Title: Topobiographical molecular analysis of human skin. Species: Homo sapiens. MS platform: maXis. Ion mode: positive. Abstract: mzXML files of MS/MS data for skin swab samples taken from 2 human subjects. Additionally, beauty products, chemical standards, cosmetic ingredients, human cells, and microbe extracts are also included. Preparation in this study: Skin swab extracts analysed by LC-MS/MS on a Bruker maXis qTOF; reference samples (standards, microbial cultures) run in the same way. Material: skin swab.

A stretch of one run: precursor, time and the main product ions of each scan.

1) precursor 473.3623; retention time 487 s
115.1118 | 25.2 / 116.1130 | 14.7 / 117.0910 | 100.0 / 118.0920 | 13.1 / 159.1389 | 11.8 / 173.1532 | 65.0 / 174.1560 | 12.7 / 175.1324 | 65.0 / 233.1754 | 75.5 / 234.1802 | 11.8 / 291.2156 | 35.6 / 349.2623 | 16.0 / 463.3415 | 11.8 / 471.3672 | 14.1

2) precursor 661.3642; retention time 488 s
142.9394 | 6.5 / 239.0861 | 3.9 / 265.0995 | 4.1 / 285.1318 | 2.3 / 287.1501 | 2.0 / 469.3499 | 2.1 / 537.3651 | 3.1 / 538.4634 | 3.9 / 541.4078 | 21.2 / 542.4127 | 4.8 / 543.4149 | 2.9 / 582.4904 | 4.3 / 616.4442 | 2.8 / 661.3555 | 100.0

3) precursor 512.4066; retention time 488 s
177.0921 | 11.4 / 182.1064 | 11.4 / 189.0066 | 11.4 / 217.1254 | 11.9 / 219.1339 | 16.2 / 283.1744 | 19.5 / 297.2176 | 17.6 / 343.3144 | 16.2 / 376.2345 | 11.9 / 493.4048 | 48.6 / 494.4131 | 27.6 / 509.3236 | 16.7 / 510.4300 | 31.0 / 512.3995 | 100.0

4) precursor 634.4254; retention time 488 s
101.0631 | 3.6 / 133.0823 | 3.9 / 236.1441 | 3.8 / 537.4339 | 30.4 / 538.4365 | 11.0 / 554.4628 | 100.0 / 555.4630 | 26.0 / 556.4764 | 10.5 / 559.4159 | 23.0 / 586.4126 | 4.6 / 587.4222 | 5.0 / 588.9057 | 4.2 / 621.4898 | 6.6 / 631.4356 | 5.4

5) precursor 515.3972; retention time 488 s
115.1089 | 8.7 / 123.0372 | 11.8 / 135.0467 | 9.1 / 177.0882 | 20.9 / 231.1178 | 16.5 / 243.1558 | 8.3 / 259.1182 | 9.1 / 263.2244 | 8.3 / 306.1832 | 8.7 / 341.3022 | 13.8 / 512.3574 | 9.4 / 512.3915 | 9.1 / 513.3448 | 16.1 / 515.3939 | 100.0

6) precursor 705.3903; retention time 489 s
177.1108 | 7.5 / 365.1352 | 8.6 / 419.2276 | 4.9 / 585.4314 | 33.9 / 586.4327 | 9.5 / 587.4476 | 5.4 / 601.4249 | 4.7 / 617.3319 | 5.5 / 625.4210 | 6.0 / 694.9937 | 7.0 / 695.4987 | 8.5 / 695.9967 | 5.7 / 703.4980 | 72.6 / 705.3830 | 100.0

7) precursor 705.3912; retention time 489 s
133.0860 | 3.2 / 177.1086 | 2.5 / 341.3402 | 3.3 / 365.1366 | 5.8 / 405.2948 | 2.6 / 585.4312 | 21.9 / 586.4325 | 10.9 / 604.4449 | 2.7 / 605.4515 | 3.6 / 694.9915 | 8.2 / 695.4965 | 3.0 / 695.9999 | 3.6 / 703.4973 | 39.7 / 705.3836 | 100.0

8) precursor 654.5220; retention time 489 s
233.0650 | 4.4 / 311.2932 | 100.0 / 312.2954 | 32.0 / 313.3009 | 8.1 / 337.1063 | 4.7 / 338.1059 | 6.7 / 443.3756 | 7.1 / 531.4237 | 4.6 / 575.3875 | 11.3 / 576.3933 | 5.4 / 605.3969 | 4.6 / 637.4896 | 20.0 / 638.4931 | 15.6 / 654.5126 | 55.3

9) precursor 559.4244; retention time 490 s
157.1214 | 8.5 / 158.9657 | 6.2 / 175.1316 | 8.5 / 233.1742 | 7.9 / 241.0675 | 6.2 / 273.2064 | 8.5 / 331.2559 | 7.9 / 365.1908 | 6.5 / 501.8419 | 6.5 / 511.8293 | 9.6 / 512.3335 | 11.3 / 556.4258 | 15.2 / 557.4209 | 8.2 / 559.4163 | 100.0

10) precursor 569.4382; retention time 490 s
157.1223 | 42.3 / 235.1607 | 49.5 / 290.7263 | 42.3 / 291.2237 | 46.4 / 320.2529 | 43.3 / 493.4097 | 49.5 / 528.3975 | 81.4 / 528.8904 | 59.8 / 530.8663 | 45.4 / 531.3685 | 39.2 / 560.9172 | 100.0 / 561.4188 | 71.1 / 561.9185 | 90.7 / 563.3918 | 70.1

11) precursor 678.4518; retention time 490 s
133.0840 | 8.5 / 175.1324 | 6.2 / 311.2865 | 7.0 / 333.7704 | 6.7 / 337.1019 | 5.8 / 365.1322 | 9.1 / 581.4598 | 20.1 / 582.4903 | 11.4 / 598.4850 | 100.0 / 599.4902 | 36.9 / 603.4421 | 20.9 / 673.4784 | 9.3 / 675.4376 | 7.0 / 676.4467 | 6.0

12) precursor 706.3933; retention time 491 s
142.9383 | 3.8 / 239.0861 | 8.5 / 240.0865 | 4.1 / 243.1176 | 4.5 / 265.1000 | 4.1 / 283.1095 | 5.4 / 309.1276 | 5.5 / 365.1375 | 7.3 / 405.2964 | 4.1 / 585.4317 | 55.2 / 586.4349 | 20.7 / 587.4354 | 6.2 / 601.4315 | 4.3 / 706.3849 | 100.0

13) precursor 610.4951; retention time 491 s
133.0841 | 5.1 / 177.1119 | 4.1 / 201.0438 | 2.9 / 221.1379 | 3.0 / 249.1477 | 3.1 / 311.2929 | 100.0 / 312.2958 | 24.9 / 313.2986 | 5.0 / 443.3622 | 3.0 / 563.3452 | 3.1 / 593.4601 | 38.2 / 594.4645 | 11.3 / 595.4808 | 5.2 / 610.4878 | 43.4

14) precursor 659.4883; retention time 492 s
124.0778 | 6.5 / 133.0845 | 8.0 / 134.0872 | 5.3 / 311.2916 | 4.9 / 421.2321 | 5.6 / 576.3954 | 4.8 / 577.3992 | 4.6 / 581.4608 | 14.2 / 582.4645 | 12.5 / 650.9711 | 6.7 / 655.5109 | 6.0 / 656.4496 | 5.2 / 656.5276 | 5.1 / 659.4804 | 100.0

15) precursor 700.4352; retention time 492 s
175.1297 | 4.3 / 233.1750 | 3.2 / 243.1279 | 3.0 / 269.7216 | 4.0 / 283.1113 | 3.5 / 283.2614 | 4.1 / 585.4299 | 18.5 / 601.4157 | 3.2 / 603.4424 | 100.0 / 604.4462 | 40.8 / 605.4478 | 10.3 / 619.4188 | 12.9 / 621.4203 | 4.6 / 698.5353 | 3.3

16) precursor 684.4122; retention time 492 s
133.0845 | 1.9 / 227.1263 | 1.9 / 254.1402 | 1.7 / 559.4173 | 7.6 / 560.4185 | 3.0 / 581.4745 | 1.7 / 583.4857 | 1.8 / 603.4426 | 100.0 / 604.4473 | 38.2 / 605.4485 | 11.5 / 606.4539 | 3.2 / 681.9943 | 3.1 / 682.4978 | 2.7 / 682.5496 | 2.4

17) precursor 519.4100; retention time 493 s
115.1105 | 18.8 / 117.0908 | 14.9 / 173.1522 | 29.1 / 231.1950 | 27.0 / 233.1731 | 16.5 / 243.1732 | 14.4 / 298.7402 | 21.3 / 347.2719 | 12.2 / 510.8902 | 100.0 / 511.3917 | 72.0 / 511.8937 | 22.5 / 513.3682 | 61.3 / 513.8719 | 22.2 / 519.4034 | 83.7

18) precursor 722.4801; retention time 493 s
111.1232 | 2.7 / 175.1326 | 2.7 / 227.1999 | 3.6 / 269.3069 | 2.5 / 598.5013 | 2.7 / 625.4861 | 9.5 / 626.5159 | 21.0 / 627.5216 | 3.4 / 628.4808 | 2.5 / 642.5143 | 100.0 / 643.5170 | 37.5 / 644.5197 | 7.0 / 647.4666 | 24.3 / 719.5331 | 2.7

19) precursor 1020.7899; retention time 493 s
115.1105 | 2.3 / 117.0916 | 2.3 / 142.1118 | 1.4 / 173.1518 | 2.8 / 189.1623 | 1.3 / 231.1933 | 3.1 / 289.2329 | 3.4 / 793.4382 | 1.6 / 927.5989 | 2.6 / 928.6006 | 2.0 / 1003.7484 | 2.2 / 1004.7470 | 1.6 / 1017.5699 | 1.8 / 1020.7761 | 100.0

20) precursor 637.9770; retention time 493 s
102.0659 | 6.0 / 117.0914 | 5.0 / 133.0856 | 16.3 / 134.0872 | 6.1 / 173.1525 | 5.6 / 177.1109 | 6.1 / 554.4605 | 10.7 / 555.4607 | 8.2 / 559.4156 | 43.2 / 560.4243 | 14.0 / 628.9517 | 10.3 / 629.9579 | 8.3 / 631.9445 | 6.3 / 637.9696 | 100.0

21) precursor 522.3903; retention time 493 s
173.1525 | 48.1 / 231.1950 | 33.0 / 243.1747 | 25.6 / 272.1965 | 21.2 / 311.2931 | 47.2 / 510.8909 | 100.0 / 511.3915 | 66.8 / 511.8959 | 40.5 / 513.3672 | 75.8 / 513.8732 | 33.7 / 514.3674 | 23.0 / 519.4039 | 65.3 / 519.9054 | 48.1 / 522.3852 | 99.3

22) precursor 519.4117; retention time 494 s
115.1110 | 22.7 / 173.1524 | 43.9 / 214.1527 | 12.7 / 231.1949 | 18.0 / 233.1737 | 16.8 / 269.7171 | 19.1 / 311.2938 | 22.4 / 510.8903 | 100.0 / 511.3931 | 62.9 / 511.8951 | 18.2 / 512.3959 | 15.2 / 513.3686 | 44.0 / 513.8704 | 33.5 / 519.4040 | 63.4

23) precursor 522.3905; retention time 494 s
115.1107 | 25.1 / 173.1520 | 55.1 / 231.1940 | 19.3 / 269.7163 | 19.3 / 311.2934 | 32.2 / 510.8899 | 78.9 / 511.3945 | 68.3 / 511.8927 | 25.0 / 513.3690 | 48.7 / 513.8685 | 47.7 / 519.4042 | 63.5 / 519.9062 | 52.4 / 520.4075 | 23.6 / 522.3857 | 100.0

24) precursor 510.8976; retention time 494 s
115.1112 | 50.7 / 117.0895 | 26.2 / 173.1524 | 68.7 / 175.1347 | 23.4 / 233.1715 | 50.2 / 243.1749 | 22.2 / 269.7170 | 34.1 / 289.2364 | 21.3 / 298.7368 | 30.4 / 301.2146 | 22.7 / 327.7560 | 25.7 / 405.3214 | 24.8 / 462.3495 | 23.4 / 510.8911 | 100.0

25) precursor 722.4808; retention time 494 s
133.0836 | 7.0 / 227.2022 | 5.5 / 233.1741 | 3.9 / 272.1941 | 4.2 / 337.1070 | 3.9 / 625.4892 | 7.5 / 626.5187 | 11.3 / 627.4971 | 4.8 / 627.5265 | 3.9 / 642.5126 | 100.0 / 643.5165 | 35.8 / 644.5237 | 11.3 / 647.4692 | 20.3 / 713.9892 | 6.6

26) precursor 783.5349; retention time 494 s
227.2019 | 6.9 / 241.1911 | 3.8 / 311.2895 | 3.6 / 365.1357 | 4.1 / 653.5625 | 3.0 / 686.5386 | 100.0 / 687.5442 | 36.1 / 688.5420 | 10.1 / 691.4978 | 71.4 / 692.4890 | 9.7 / 707.4924 | 4.1 / 762.4039 | 3.2 / 780.5605 | 3.8 / 783.5349 | 4.2

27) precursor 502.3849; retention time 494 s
115.1125 | 60.1 / 117.0898 | 58.3 / 173.1533 | 100.0 / 174.1527 | 19.4 / 175.1327 | 60.4 / 231.1921 | 20.1 / 233.1720 | 86.7 / 291.2150 | 32.4 / 349.2531 | 24.8 / 407.3035 | 30.9 / 462.3497 | 21.6 / 465.3356 | 23.0 / 499.3912 | 25.5 / 500.3954 | 25.5

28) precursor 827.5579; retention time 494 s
133.0825 | 9.0 / 284.2610 | 6.9 / 298.7457 | 5.7 / 343.2404 | 4.6 / 395.2648 | 4.8 / 708.3162 | 4.8 / 713.5316 | 5.9 / 730.5657 | 92.9 / 731.5717 | 35.3 / 732.5657 | 10.1 / 735.5213 | 100.0 / 736.5250 | 17.7 / 823.5714 | 5.2 / 825.3969 | 5.5

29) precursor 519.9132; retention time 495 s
115.1103 | 18.0 / 117.0903 | 12.7 / 173.1528 | 33.7 / 214.1529 | 9.0 / 231.1944 | 11.6 / 269.7179 | 14.7 / 272.1970 | 12.0 / 298.7392 | 10.4 / 510.8908 | 100.0 / 511.3927 | 66.3 / 511.8941 | 19.1 / 513.3689 | 45.2 / 513.8685 | 24.0 / 519.9058 | 44.4

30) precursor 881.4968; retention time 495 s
673.4884 | 4.9 / 749.4036 | 3.0 / 761.5378 | 15.6 / 762.5350 | 5.9 / 763.5369 | 4.2 / 764.5422 | 3.4 / 779.5511 | 5.8 / 780.5553 | 12.9 / 781.5508 | 6.5 / 793.4404 | 7.0 / 794.4180 | 4.4 / 878.4064 | 3.1 / 878.6732 | 2.8 / 881.4866 | 100.0

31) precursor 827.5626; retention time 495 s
133.0808 | 11.4 / 161.0910 | 5.7 / 167.9350 | 5.7 / 172.1399 | 5.9 / 309.2801 | 5.7 / 337.1040 | 7.9 / 348.3090 | 6.9 / 498.5031 | 7.2 / 730.5649 | 92.8 / 731.5714 | 44.9 / 732.5702 | 7.4 / 735.5219 | 100.0 / 736.5294 | 11.6 / 825.5063 | 6.2

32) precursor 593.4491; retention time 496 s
102.0689 | 42.6 / 133.0839 | 27.1 / 174.0677 | 21.7 / 311.3008 | 25.6 / 436.7599 | 23.3 / 443.2950 | 23.3 / 516.3899 | 27.9 / 524.3599 | 41.9 / 524.8658 | 32.6 / 545.4259 | 20.1 / 584.9332 | 60.5 / 585.4293 | 100.0 / 585.9349 | 27.1 / 590.4231 | 20.1

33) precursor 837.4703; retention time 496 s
329.2060 | 2.4 / 524.3674 | 2.8 / 629.4424 | 2.7 / 673.4941 | 2.7 / 717.5093 | 18.7 / 718.5194 | 9.7 / 719.5271 | 5.1 / 735.5126 | 3.3 / 736.5242 | 13.4 / 737.5276 | 5.4 / 749.4149 | 3.6 / 757.5657 | 2.6 / 758.5828 | 5.9 / 837.4598 | 100.0

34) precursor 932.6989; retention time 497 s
117.0904 | 44.2 / 135.0905 | 34.4 / 231.2032 | 45.9 / 293.1946 | 37.7 / 331.2617 | 41.0 / 431.2719 | 36.1 / 500.2668 | 39.3 / 609.3698 | 37.7 / 791.5382 | 42.6 / 793.4249 | 100.0 / 794.4437 | 55.7 / 839.5569 | 52.4 / 891.6354 | 41.0 / 928.6738 | 49.2

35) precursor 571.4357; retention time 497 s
102.0642 | 9.0 / 113.0576 | 6.8 / 126.0591 | 4.6 / 133.0822 | 7.2 / 164.1079 | 5.5 / 221.1337 | 6.4 / 425.3388 | 6.4 / 539.9977 | 4.6 / 562.9164 | 33.0 / 563.4116 | 16.3 / 563.9162 | 7.3 / 565.3914 | 8.8 / 568.4875 | 4.8 / 571.4296 | 100.0

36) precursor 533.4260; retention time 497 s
117.0923 | 13.0 / 173.1541 | 25.8 / 229.1311 | 11.8 / 511.3840 | 19.9 / 521.8593 | 16.5 / 522.3650 | 17.4 / 524.9024 | 19.6 / 525.4058 | 29.2 / 525.9124 | 13.4 / 530.3316 | 20.2 / 530.3699 | 58.4 / 530.8416 | 29.5 / 531.3358 | 16.5 / 533.4189 | 100.0

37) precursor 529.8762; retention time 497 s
115.1103 | 18.9 / 173.1550 | 17.5 / 231.1951 | 12.0 / 245.1375 | 12.0 / 280.1814 | 17.5 / 309.1989 | 19.3 / 405.3350 | 17.1 / 511.3895 | 21.5 / 518.8804 | 12.7 / 521.3549 | 61.5 / 521.8553 | 66.2 / 524.9070 | 13.5 / 525.4025 | 14.6 / 529.8683 | 100.0

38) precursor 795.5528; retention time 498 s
157.1014 | 5.8 / 211.2451 | 6.6 / 227.1960 | 6.3 / 261.7073 | 5.6 / 267.1320 | 5.8 / 425.3224 | 7.4 / 592.3716 | 6.3 / 673.4801 | 13.5 / 674.4953 | 16.1 / 756.5331 | 5.8 / 791.5737 | 8.2 / 792.5950 | 7.9 / 793.4352 | 100.0 / 793.5698 | 6.9

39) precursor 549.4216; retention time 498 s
133.0838 | 12.9 / 215.1271 | 7.9 / 221.1338 | 10.5 / 227.1299 | 11.2 / 341.3004 | 7.1 / 417.7303 | 9.9 / 511.4042 | 9.4 / 513.3811 | 6.7 / 521.3466 | 9.2 / 540.8970 | 55.6 / 541.4049 | 28.3 / 541.9015 | 7.7 / 543.3821 | 10.7 / 549.4139 | 100.0

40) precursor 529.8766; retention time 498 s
251.1615 | 24.1 / 280.1834 | 14.2 / 313.2712 | 20.4 / 341.3076 | 13.5 / 518.8856 | 14.2 / 519.3888 | 29.6 / 521.3569 | 46.0 / 521.8608 | 30.3 / 524.9024 | 21.2 / 525.4110 | 22.6 / 526.4230 | 16.1 / 527.3984 | 29.6 / 527.9005 | 38.7 / 529.8724 | 100.0

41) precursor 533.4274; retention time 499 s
115.1115 | 26.2 / 173.1525 | 28.1 / 423.1869 | 22.2 / 511.3919 | 32.0 / 521.8561 | 25.5 / 524.9077 | 62.7 / 525.4052 | 27.4 / 525.9095 | 43.8 / 530.3699 | 81.0 / 530.8513 | 38.6 / 531.3305 | 29.4 / 531.3885 | 25.5 / 531.8835 | 22.2 / 533.4205 | 100.0

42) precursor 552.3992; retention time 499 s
173.1483 | 17.5 / 414.7693 | 18.3 / 521.3553 | 15.4 / 540.9019 | 80.8 / 541.4023 | 39.2 / 543.3729 | 14.2 / 543.8787 | 19.6 / 546.8984 | 15.4 / 549.4155 | 100.0 / 549.9164 | 60.0 / 550.3311 | 14.2 / 550.4146 | 40.0 / 550.4213 | 54.6 / 552.3967 | 90.4

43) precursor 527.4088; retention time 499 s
133.0852 | 3.0 / 173.1517 | 3.0 / 341.3388 | 2.3 / 392.7513 | 1.9 / 518.8882 | 11.0 / 519.3878 | 13.0 / 519.8885 | 4.0 / 521.3560 | 9.2 / 521.8586 | 3.6 / 524.3583 | 100.0 / 524.8616 | 78.5 / 525.3625 | 39.8 / 525.8628 | 9.2 / 527.4032 | 21.6

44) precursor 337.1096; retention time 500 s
98.1031 | 76.0 / 103.0515 | 100.0 / 151.0921 | 80.0

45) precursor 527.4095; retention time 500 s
133.0877 | 4.6 / 173.1516 | 3.2 / 221.1415 | 4.0 / 518.8895 | 22.5 / 519.3870 | 13.6 / 519.8960 | 3.4 / 520.3901 | 4.4 / 521.3610 | 6.5 / 521.8639 | 5.5 / 524.3593 | 100.0 / 524.8618 | 71.7 / 525.3629 | 45.1 / 525.8625 | 9.8 / 527.4020 | 36.4

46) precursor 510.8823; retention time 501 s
115.1114 | 40.5 / 173.1525 | 100.0 / 214.1551 | 28.8 / 231.1940 | 54.1 / 233.1744 | 40.3 / 269.7164 | 31.1 / 270.2173 | 28.6 / 289.2379 | 26.3 / 298.7369 | 27.8 / 347.2736 | 25.8 / 405.3215 | 25.5 / 499.3513 | 28.1 / 507.8648 | 25.5 / 508.3693 | 38.8

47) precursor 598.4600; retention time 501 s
80.0651 | 5.6 / 117.0925 | 8.6 / 133.0854 | 7.4 / 157.1211 | 11.9 / 273.2030 | 6.2 / 348.7656 | 5.6 / 349.2643 | 5.6 / 589.9391 | 17.3 / 590.4322 | 11.9 / 592.9208 | 9.3 / 595.9182 | 12.6 / 596.4133 | 7.8 / 596.5077 | 33.9 / 598.4522 | 100.0

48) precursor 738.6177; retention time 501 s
101.0931 | 7.7 / 117.0888 | 7.9 / 145.1220 | 100.0 / 146.1250 | 8.7 / 217.1797 | 37.1 / 218.1820 | 8.9 / 231.1914 | 11.4 / 289.2349 | 46.6 / 291.2142 | 8.5 / 361.2925 | 29.8 / 433.3478 | 16.4 / 434.3575 | 11.0 / 505.4119 | 10.3 / 721.5775 | 16.8

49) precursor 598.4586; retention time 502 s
117.0916 | 7.0 / 157.1213 | 6.7 / 272.1957 | 6.2 / 348.7595 | 6.5 / 579.4621 | 8.1 / 589.9423 | 24.7 / 590.4397 | 20.0 / 590.9370 | 13.5 / 591.4423 | 8.4 / 592.9169 | 14.6 / 595.9182 | 15.1 / 596.4221 | 8.4 / 596.5070 | 21.9 / 598.4531 | 100.0

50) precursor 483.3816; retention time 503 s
133.0861 | 12.8 / 254.1409 | 7.9 / 336.2560 | 6.0 / 348.7130 | 7.5 / 463.3997 | 6.2 / 474.8625 | 100.0 / 475.3604 | 41.8 / 475.8671 | 18.8 / 476.2993 | 5.8 / 477.3411 | 36.5 / 477.8445 | 16.1 / 478.3359 | 9.3 / 480.4241 | 6.8 / 481.3604 | 13.9

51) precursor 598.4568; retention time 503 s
115.0713 | 9.9 / 157.1216 | 11.4 / 215.1641 | 7.2 / 273.2036 | 8.4 / 511.0052 | 5.7 / 589.9411 | 20.9 / 590.4404 | 17.3 / 590.9436 | 9.1 / 591.4401 | 9.7 / 592.4152 | 13.9 / 595.9133 | 7.0 / 596.5084 | 22.4 / 596.9139 | 13.5 / 598.4534 | 100.0

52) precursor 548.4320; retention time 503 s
117.0891 | 14.1 / 173.1514 | 13.0 / 175.1322 | 14.9 / 232.1959 | 12.2 / 233.1754 | 15.3 / 241.1016 | 13.0 / 298.7419 | 25.6 / 510.8922 | 14.1 / 539.9092 | 100.0 / 540.4122 | 66.8 / 540.9116 | 13.4 / 542.3867 | 16.8 / 542.8899 | 14.5 / 548.4252 | 81.7

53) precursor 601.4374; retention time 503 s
117.0895 | 24.4 / 157.1234 | 19.4 / 342.9128 | 17.9 / 429.2801 | 16.9 / 496.8532 | 15.9 / 589.9366 | 32.3 / 590.4427 | 31.9 / 592.4202 | 29.4 / 593.4197 | 18.4 / 598.4542 | 93.1 / 598.8939 | 22.4 / 598.9527 | 98.5 / 599.4534 | 71.2 / 601.4330 | 100.0

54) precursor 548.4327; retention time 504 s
115.1107 | 13.5 / 173.1517 | 14.4 / 175.1309 | 7.1 / 231.1941 | 15.4 / 291.2143 | 7.1 / 298.7367 | 7.1 / 327.7600 | 7.5 / 539.9130 | 74.6 / 540.4106 | 37.2 / 540.9173 | 22.3 / 541.4166 | 7.1 / 542.3898 | 14.5 / 542.8904 | 14.8 / 548.4255 | 100.0

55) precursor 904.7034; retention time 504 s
117.0894 | 4.9 / 132.9846 | 2.7 / 133.0842 | 4.5 / 167.1836 | 3.1 / 177.1186 | 4.9 / 212.1796 | 3.1 / 371.1309 | 2.9 / 538.0734 | 3.1 / 559.8400 | 2.7 / 601.3871 | 2.7 / 757.5214 | 3.0 / 833.6478 | 2.7 / 887.6693 | 7.5 / 904.6938 | 100.0

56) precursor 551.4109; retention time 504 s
117.0904 | 23.2 / 173.1524 | 31.0 / 231.1929 | 19.4 / 233.1736 | 21.6 / 539.9112 | 61.4 / 540.4115 | 43.6 / 540.9162 | 49.3 / 541.4158 | 22.0 / 542.3889 | 35.1 / 542.8897 | 36.3 / 548.4276 | 49.5 / 548.9276 | 100.0 / 549.4323 | 44.3 / 551.4033 | 99.5

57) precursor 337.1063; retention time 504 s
97.1018 | 18.3 / 111.1254 | 5.7 / 123.1189 | 5.5 / 128.1055 | 6.4 / 135.1161 | 5.3 / 163.1441 | 7.5 / 165.1590 | 5.9 / 170.1504 | 11.9 / 184.1691 | 6.8 / 282.2831 | 7.1 / 303.3098 | 7.8 / 321.3109 | 25.6 / 322.3143 | 9.1 / 337.1033 | 100.0

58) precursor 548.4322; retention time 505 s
115.1110 | 18.2 / 117.0897 | 11.6 / 173.1542 | 27.7 / 175.1328 | 6.6 / 231.1949 | 6.4 / 233.1763 | 8.5 / 269.7188 | 13.7 / 298.7382 | 8.1 / 539.9126 | 82.4 / 540.4142 | 60.1 / 540.9193 | 20.5 / 542.3891 | 20.0 / 542.8922 | 7.9 / 548.4268 | 100.0

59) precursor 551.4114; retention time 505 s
115.1091 | 11.8 / 173.1526 | 31.6 / 231.1933 | 13.3 / 233.1721 | 11.8 / 298.7357 | 11.4 / 539.9128 | 37.7 / 540.4140 | 37.5 / 540.9144 | 19.5 / 542.3908 | 14.8 / 542.8896 | 15.6 / 548.4241 | 41.7 / 548.9282 | 67.4 / 549.4280 | 23.8 / 551.4052 | 100.0

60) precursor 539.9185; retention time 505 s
115.1117 | 42.4 / 117.0894 | 28.5 / 173.1525 | 69.1 / 174.1585 | 20.0 / 175.1305 | 23.0 / 214.1559 | 25.8 / 231.1957 | 29.5 / 243.1766 | 25.1 / 269.7196 | 49.5 / 272.1914 | 17.3 / 298.7368 | 30.9 / 301.2161 | 20.0 / 347.2726 | 16.9 / 539.9124 | 100.0

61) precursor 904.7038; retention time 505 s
97.0622 | 7.8 / 133.0839 | 6.5 / 152.9847 | 5.7 / 231.1429 | 5.7 / 291.2101 | 6.0 / 295.1965 | 6.7 / 341.3379 | 7.5 / 518.4433 | 5.7 / 545.3519 | 5.7 / 576.1962 | 7.3 / 887.6469 | 8.6 / 887.6947 | 7.0 / 902.5388 | 6.2 / 904.6915 | 100.0

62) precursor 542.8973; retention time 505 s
115.1110 | 46.4 / 173.1535 | 100.0 / 231.1939 | 55.8 / 233.1752 | 27.0 / 243.1739 | 66.6 / 269.7184 | 29.5 / 289.2370 | 33.4 / 301.2168 | 46.4 / 330.2395 | 25.5 / 347.2725 | 24.1 / 539.9125 | 62.2 / 540.4136 | 65.5 / 540.9172 | 50.3 / 542.8990 | 23.4

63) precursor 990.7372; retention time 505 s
117.0905 | 5.5 / 157.1239 | 6.5 / 159.1314 | 5.5 / 173.1536 | 6.5 / 174.1544 | 10.7 / 199.1849 | 5.2 / 231.1983 | 5.7 / 256.2301 | 5.2 / 431.4621 | 6.0 / 593.4127 | 5.2 / 691.9669 | 5.7 / 757.6415 | 5.7 / 986.7045 | 6.0 / 990.7266 | 100.0

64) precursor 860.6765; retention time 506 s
117.0879 | 2.3 / 133.0854 | 2.7 / 171.1354 | 3.6 / 221.1361 | 2.0 / 232.1948 | 1.8 / 243.1738 | 1.7 / 269.7280 | 1.7 / 327.8618 | 1.8 / 336.7810 | 1.9 / 413.2584 | 2.0 / 843.6291 | 6.8 / 844.6310 | 2.5 / 858.6359 | 2.7 / 860.6648 | 100.0

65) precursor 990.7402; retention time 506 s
169.0808 | 6.3 / 227.1958 | 6.5 / 231.1946 | 8.0 / 273.1476 | 6.0 / 341.2617 | 5.8 / 544.3167 | 5.8 / 648.7277 | 5.5 / 743.9837 | 5.3 / 792.4311 | 5.5 / 912.1199 | 5.3 / 949.6636 | 9.6 / 988.6722 | 6.7 / 988.7287 | 6.0 / 990.7279 | 100.0

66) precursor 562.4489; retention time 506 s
173.1515 | 19.9 / 289.2363 | 9.1 / 540.4197 | 10.6 / 550.8755 | 9.4 / 551.8696 | 9.7 / 553.9240 | 19.4 / 554.9282 | 11.4 / 558.8954 | 11.4 / 559.3779 | 19.1 / 559.8878 | 10.3 / 560.3553 | 22.9 / 560.3977 | 10.6 / 560.4476 | 10.6 / 562.4423 | 100.0

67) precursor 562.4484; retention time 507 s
173.1521 | 7.6 / 310.2031 | 4.9 / 347.2780 | 5.4 / 405.3151 | 4.4 / 550.3717 | 4.8 / 553.9303 | 15.6 / 554.4279 | 8.4 / 555.4365 | 4.9 / 558.8902 | 5.1 / 559.3858 | 27.3 / 559.8926 | 17.3 / 560.3688 | 9.5 / 560.8585 | 5.1 / 562.4403 | 100.0

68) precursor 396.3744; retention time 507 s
107.0869 | 21.7 / 133.0994 | 51.6 / 145.1011 | 70.2 / 147.1157 | 27.3 / 159.1166 | 36.7 / 161.1320 | 33.6 / 167.1808 | 23.0 / 179.1829 | 21.7 / 215.1773 | 23.0 / 227.1838 | 25.5 / 242.1999 | 21.7 / 301.2869 | 22.4 / 394.3058 | 31.7 / 396.3689 | 100.0

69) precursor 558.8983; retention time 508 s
115.1103 | 11.5 / 117.0940 | 13.0 / 173.1507 | 24.8 / 175.1274 | 8.9 / 231.1958 | 8.7 / 251.0560 | 9.1 / 251.1631 | 10.8 / 309.2056 | 8.7 / 550.3801 | 34.9 / 550.8804 | 17.8 / 551.3799 | 8.9 / 553.9235 | 12.3 / 555.8806 | 8.7 / 558.8906 | 100.0

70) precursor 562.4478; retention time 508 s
173.1517 | 9.9 / 231.1961 | 10.1 / 289.2340 | 6.1 / 539.9092 | 5.4 / 551.3782 | 8.7 / 553.9276 | 18.5 / 554.4319 | 11.9 / 554.9282 | 5.4 / 558.8923 | 7.0 / 559.3908 | 17.0 / 559.8905 | 10.9 / 560.3870 | 6.3 / 560.8547 | 6.0 / 562.4410 | 100.0

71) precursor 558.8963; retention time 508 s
115.1103 | 12.5 / 173.1516 | 28.9 / 231.1954 | 12.5 / 249.0661 | 9.6 / 280.1847 | 7.3 / 338.2222 | 8.4 / 539.9113 | 14.1 / 550.3823 | 33.2 / 550.8784 | 27.0 / 551.3770 | 7.5 / 553.9313 | 25.9 / 554.4327 | 9.6 / 556.4187 | 7.9 / 558.8909 | 100.0

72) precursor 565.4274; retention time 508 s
173.1545 | 13.0 / 231.1973 | 8.1 / 289.2347 | 9.8 / 553.9261 | 23.1 / 554.4286 | 18.1 / 554.9268 | 18.6 / 561.8669 | 17.5 / 562.3636 | 16.1 / 562.4432 | 43.9 / 562.8670 | 8.0 / 562.9437 | 100.0 / 563.3721 | 12.8 / 563.4418 | 45.6 / 565.4212 | 77.7

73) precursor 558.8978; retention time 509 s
117.0901 | 6.8 / 173.1529 | 11.9 / 247.0408 | 4.9 / 249.0407 | 4.5 / 280.1778 | 5.0 / 289.2389 | 4.8 / 309.2040 | 4.5 / 347.2812 | 4.8 / 550.3769 | 22.0 / 550.8790 | 22.0 / 551.3804 | 8.6 / 553.9269 | 23.3 / 554.4302 | 6.2 / 558.8916 | 100.0

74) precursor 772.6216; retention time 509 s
117.0896 | 11.7 / 227.1993 | 20.6 / 231.1871 | 10.9 / 233.1751 | 8.9 / 235.1912 | 8.1 / 272.2120 | 8.9 / 281.0506 | 9.6 / 289.2362 | 10.2 / 291.2166 | 8.4 / 341.3523 | 8.1 / 755.5847 | 22.1 / 756.5887 | 14.5 / 770.5978 | 11.7 / 772.6124 | 100.0

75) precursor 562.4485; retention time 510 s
115.1109 | 6.4 / 173.1535 | 18.1 / 539.9114 | 11.2 / 542.3793 | 6.2 / 550.3839 | 8.6 / 551.3728 | 6.5 / 553.9263 | 25.2 / 554.4304 | 21.9 / 558.8942 | 12.2 / 559.3875 | 16.2 / 559.8881 | 9.7 / 560.3840 | 7.5 / 560.8556 | 8.4 / 562.4432 | 100.0

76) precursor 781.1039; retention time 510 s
115.1099 | 33.5 / 173.1529 | 26.9 / 175.1352 | 9.4 / 231.1939 | 15.8 / 233.1773 | 14.8 / 407.3042 | 9.1 / 553.3849 | 10.7 / 772.0786 | 17.1 / 772.5762 | 12.1 / 777.5663 | 14.4 / 777.6196 | 11.1 / 778.5690 | 9.7 / 779.5828 | 17.1 / 781.0951 | 100.0

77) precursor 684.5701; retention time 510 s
101.0617 | 6.6 / 177.1124 | 6.6 / 233.1733 | 6.4 / 243.1805 | 5.1 / 275.1788 | 7.0 / 385.3630 | 7.5 / 397.2409 | 9.4 / 415.2539 | 5.0 / 553.3807 | 7.0 / 667.5345 | 30.2 / 668.5367 | 16.5 / 669.5432 | 9.0 / 682.9763 | 6.2 / 684.5624 | 100.0

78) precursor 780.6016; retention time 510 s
115.1118 | 10.5 / 116.1115 | 12.0 / 117.0907 | 15.5 / 173.1521 | 37.3 / 231.1900 | 11.6 / 233.1757 | 10.5 / 301.1906 | 6.5 / 369.2562 | 7.0 / 772.0909 | 6.5 / 772.5806 | 7.0 / 775.0493 | 7.4 / 777.5723 | 9.6 / 778.5614 | 12.0 / 780.5906 | 100.0

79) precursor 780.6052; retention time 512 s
115.1102 | 88.5 / 116.1137 | 48.7 / 117.0897 | 79.5 / 157.1200 | 48.7 / 173.1516 | 100.0 / 175.1318 | 46.2 / 231.1939 | 91.0 / 347.2735 | 44.9 / 445.3079 | 43.6 / 545.3593 | 38.5 / 601.4210 | 42.3 / 772.0790 | 42.3 / 773.0729 | 43.6 / 778.5850 | 35.9

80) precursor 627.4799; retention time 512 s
117.0900 | 9.3 / 157.1203 | 8.6 / 158.1223 | 10.3 / 243.1745 | 7.8 / 261.7076 | 7.6 / 553.3838 | 9.6 / 553.8796 | 8.1 / 618.9592 | 31.2 / 619.4515 | 8.3 / 621.4299 | 10.8 / 624.7908 | 16.1 / 625.1246 | 11.6 / 625.4377 | 19.9 / 627.4759 | 100.0

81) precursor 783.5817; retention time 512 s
115.0748 | 6.4 / 115.1097 | 8.4 / 117.0903 | 13.7 / 173.1525 | 24.2 / 174.1544 | 6.5 / 175.1324 | 7.0 / 231.1960 | 6.8 / 233.1747 | 9.3 / 772.5859 | 12.7 / 780.5059 | 6.3 / 780.5949 | 100.0 / 781.0945 | 98.4 / 781.5983 | 59.4 / 783.5722 | 55.0

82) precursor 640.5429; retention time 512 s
117.0889 | 5.5 / 133.0851 | 10.7 / 173.1520 | 5.3 / 175.1277 | 7.0 / 177.1107 | 10.5 / 221.1357 | 5.8 / 233.1715 | 7.5 / 243.1733 | 6.7 / 272.1981 | 8.0 / 371.2292 | 10.5 / 385.3662 | 5.0 / 623.5101 | 51.9 / 624.5117 | 22.5 / 640.5357 | 100.0

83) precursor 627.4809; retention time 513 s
117.0883 | 10.1 / 157.1210 | 31.8 / 175.1316 | 10.4 / 290.7318 | 9.0 / 553.8739 | 10.4 / 618.9640 | 26.6 / 619.4592 | 19.7 / 619.9612 | 9.6 / 624.5146 | 9.3 / 624.7881 | 17.8 / 624.9327 | 13.7 / 625.4577 | 19.5 / 625.9440 | 11.5 / 627.4722 | 100.0

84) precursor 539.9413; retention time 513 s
115.1115 | 54.4 / 117.0911 | 18.0 / 173.1530 | 100.0 / 174.1563 | 14.6 / 175.1331 | 17.8 / 214.1525 | 19.7 / 231.1932 | 31.9 / 233.1727 | 25.7 / 241.1991 | 13.5 / 243.1754 | 23.1 / 269.7162 | 36.6 / 272.1979 | 14.3 / 289.2367 | 25.7 / 298.7374 | 27.7

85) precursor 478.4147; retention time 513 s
101.0571 | 8.1 / 108.0906 | 9.3 / 126.1060 | 10.1 / 177.0867 | 8.1 / 222.1105 | 8.1 / 307.8588 | 8.9 / 323.1809 | 8.1 / 343.1412 | 9.7 / 397.3262 | 100.0 / 398.3263 | 50.2 / 399.3378 | 20.2 / 409.2486 | 8.1 / 461.3852 | 9.7 / 476.3514 | 9.3

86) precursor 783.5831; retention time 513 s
115.0748 | 3.2 / 115.1113 | 11.1 / 117.0899 | 9.0 / 173.1524 | 17.8 / 174.1525 | 3.7 / 175.1328 | 6.5 / 189.1460 | 3.3 / 231.1953 | 9.9 / 233.1740 | 3.8 / 397.3350 | 3.4 / 445.3150 | 3.9 / 780.5939 | 61.6 / 781.0966 | 100.0 / 781.5969 | 52.0

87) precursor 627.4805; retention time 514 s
157.1194 | 9.5 / 233.1735 | 9.5 / 618.9568 | 24.3 / 619.4587 | 23.6 / 621.4349 | 8.9 / 624.4406 | 8.1 / 624.5032 | 11.1 / 624.5374 | 9.8 / 624.7878 | 11.1 / 624.9405 | 10.4 / 625.1338 | 12.5 / 625.4480 | 9.7 / 625.5367 | 7.5 / 627.4730 | 100.0

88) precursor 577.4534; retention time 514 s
115.1105 | 49.5 / 117.0876 | 53.3 / 142.9354 | 27.1 / 173.1534 | 43.9 / 231.1944 | 68.2 / 233.1772 | 38.3 / 243.1806 | 40.2 / 269.7198 | 46.7 / 568.9318 | 100.0 / 569.4363 | 99.1 / 569.9348 | 35.5 / 570.4360 | 33.7 / 571.4041 | 35.5 / 571.9143 | 28.0

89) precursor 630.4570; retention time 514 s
157.1235 | 19.4 / 173.1523 | 11.0 / 215.1623 | 22.6 / 233.1723 | 11.9 / 371.2310 | 16.9 / 389.2955 | 12.5 / 618.4041 | 17.2 / 618.9595 | 29.5 / 619.4554 | 26.6 / 619.9586 | 13.5 / 627.4725 | 100.0 / 627.9780 | 57.7 / 628.4744 | 56.1 / 630.4534 | 63.0

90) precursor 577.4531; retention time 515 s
115.1115 | 13.4 / 117.0906 | 7.7 / 173.1530 | 11.8 / 231.1954 | 12.3 / 233.1747 | 6.6 / 269.7190 | 8.0 / 298.7381 | 8.3 / 327.7578 | 6.6 / 568.9314 | 35.0 / 569.4332 | 32.5 / 569.9368 | 8.5 / 571.4088 | 12.2 / 571.9020 | 6.9 / 577.4472 | 100.0

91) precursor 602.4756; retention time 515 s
156.0739 | 18.1 / 175.1332 | 22.4 / 203.1665 | 20.7 / 235.1377 | 20.7 / 244.0588 | 20.7 / 265.1891 | 20.7 / 315.3091 | 19.8 / 368.2788 | 19.0 / 375.3402 | 21.5 / 553.8765 | 19.8 / 571.4113 | 27.6 / 578.9146 | 20.7 / 599.5241 | 25.0 / 602.4666 | 100.0
